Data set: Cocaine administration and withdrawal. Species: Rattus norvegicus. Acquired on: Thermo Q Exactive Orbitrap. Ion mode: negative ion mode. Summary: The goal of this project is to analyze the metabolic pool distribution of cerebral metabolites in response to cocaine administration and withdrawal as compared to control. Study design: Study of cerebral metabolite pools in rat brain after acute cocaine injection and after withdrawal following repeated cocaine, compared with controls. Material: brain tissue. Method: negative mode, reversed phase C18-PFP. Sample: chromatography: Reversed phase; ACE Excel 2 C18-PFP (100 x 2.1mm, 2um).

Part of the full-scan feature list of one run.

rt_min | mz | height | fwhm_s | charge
1.92 | 989.9 | 6.6e3 | 4 | 1
1.92 | 932.3 | 6.1e3 | 1 | -
1.92 | 491.2 | 5.4e3 | 3 | -
1.92 | 991.7 | 5.3e3 | 3 | -
1.93 | 218.2 | 3.1e4 | 2 | -
1.93 | 715.3 | 2.8e4 | 1 | 1
1.93 | 345.1 | 2.3e4 | 2 | 1
1.93 | 540.4 | 2.1e4 | 2 | 1
1.93 | 215.1 | 2.0e4 | 2 | -
1.93 | 231.2 | 1.7e4 | 2 | -
1.93 | 521.3 | 1.6e4 | 3 | 1
1.93 | 596.3 | 1.2e4 | 2 | 1
1.93 | 360.2 | 1.1e4 | 2 | -
1.93 | 187.1 | 1.0e4 | 3 | -
1.93 | 154.1 | 1.0e4 | 2 | -
1.93 | 385.2 | 9.9e3 | 2 | -
1.93 | 617.3 | 9.9e3 | 2 | 1
1.93 | 364.0 | 9.0e3 | 2 | -
1.93 | 344.3 | 9.0e3 | 2 | -
1.93 | 560.2 | 8.4e3 | 3 | -
1.93 | 523.2 | 8.2e3 | 3 | -
1.93 | 311.2 | 7.1e3 | 2 | -
1.93 | 476.2 | 6.7e3 | 4 | -
1.93 | 561.2 | 6.5e3 | 2 | -
1.93 | 415.3 | 6.4e3 | 4 | -
1.93 | 506.0 | 6.2e3 | 5 | 1
1.93 | 444.2 | 6.1e3 | 1 | -
1.93 | 387.2 | 6.1e3 | 5 | -
1.93 | 379.2 | 5.7e3 | 4 | -
1.94 | 240.1 | 2.0e4 | 2 | -
1.94 | 245.2 | 1.5e4 | 2 | 1
1.94 | 298.1 | 1.3e4 | 3 | 1
1.94 | 367.3 | 1.2e4 | 2 | -
1.94 | 413.1 | 9.6e3 | 4 | -
1.94 | 572.1 | 7.9e3 | 3 | -
1.94 | 383.2 | 6.0e3 | 3 | -
1.94 | 457.2 | 6.0e3 | 3 | -
1.94 | 746.3 | 5.7e3 | 5 | 1
1.94 | 210.1 | 1.0e4 | 2 | -
1.94 | 254.1 | 7.7e3 | 2 | -
1.94 | 707.3 | 6.7e3 | 4 | -
1.94 | 192.1 | 6.5e3 | 3 | -
1.94 | 235.1 | 5.9e3 | 2 | -
1.94 | 918.1 | 5.4e3 | 2 | 1
1.94 | 744.1 | 5.4e3 | 5 | -
1.94 | 474.1 | 5.3e3 | 4 | -
1.95 | 563.2 | 1.9e4 | 2 | 1
1.95 | 314.2 | 1.2e4 | 3 | -
1.95 | 691.2 | 1.1e4 | 2 | 1
1.95 | 375.1 | 1.1e4 | 2 | 1
1.95 | 308.2 | 1.0e4 | 2 | 1
1.95 | 329.0 | 9.6e3 | 3 | -
1.95 | 946.9 | 8.5e3 | 3 | -
1.95 | 272.2 | 6.7e3 | 4 | -
1.95 | 605.1 | 6.2e3 | 3 | -
1.95 | 328.3 | 6.2e3 | 4 | -
1.95 | 497.2 | 6.2e3 | 3 | -
1.95 | 372.2 | 5.5e3 | 4 | -
1.95 | 326.1 | 5.4e3 | 4 | -
1.96 | 322.1 | 2.4e4 | 2 | -
1.96 | 293.1 | 2.3e4 | 2 | 1
1.96 | 803.5 | 2.0e4 | 2 | 1
1.96 | 329.9 | 1.1e4 | 2 | -
1.96 | 323.1 | 8.9e3 | 2 | -
1.96 | 827.3 | 6.6e3 | 3 | -
1.96 | 259.2 | 5.8e3 | 5 | -
1.96 | 516.3 | 2.5e4 | 2 | 1
1.96 | 351.2 | 2.4e4 | 2 | -
1.96 | 862.1 | 2.0e4 | 2 | 1
1.96 | 147.1 | 2.0e4 | 2 | -
1.96 | 335.2 | 1.6e4 | 2 | -
1.96 | 675.3 | 1.4e4 | 4 | 1
1.96 | 205.1 | 1.2e4 | 2 | -
1.96 | 536.1 | 1.0e4 | 3 | 1
1.96 | 518.3 | 9.7e3 | 2 | -
1.96 | 535.4 | 8.3e3 | 5 | -
1.96 | 587.2 | 8.3e3 | 2 | -
1.96 | 703.2 | 7.6e3 | 3 | 1
1.96 | 264.1 | 7.1e3 | 2 | -
1.96 | 890.4 | 6.9e3 | 4 | -
1.96 | 349.3 | 6.8e3 | 5 | -
1.96 | 263.1 | 5.6e3 | 2 | -
1.96 | 538.2 | 5.5e3 | 2 | -
1.96 | 353.1 | 5.3e3 | 3 | -
1.97 | 556.1 | 6.6e3 | 5 | -
1.97 | 722.1 | 6.6e3 | 4 | -
1.97 | 606.2 | 6.6e3 | 4 | -
1.97 | 424.1 | 5.9e3 | 3 | -
1.97 | 406.2 | 5.5e3 | 5 | -
1.97 | 388.2 | 5.4e3 | 4 | -
1.97 | 201.2 | 5.2e3 | 2 | -
1.98 | 222.0 | 2.5e4 | 2 | 1
1.98 | 258.2 | 2.5e4 | 2 | -
1.98 | 178.1 | 1.1e4 | 2 | -
1.98 | 557.2 | 5.7e3 | 4 | -
1.99 | 823.3 | 2.1e4 | 3 | 1
1.99 | 430.2 | 1.3e4 | 2 | -
1.99 | 525.0 | 1.3e4 | 3 | -
1.99 | 489.2 | 1.2e4 | 2 | -
1.99 | 431.1 | 1.0e4 | 2 | 1
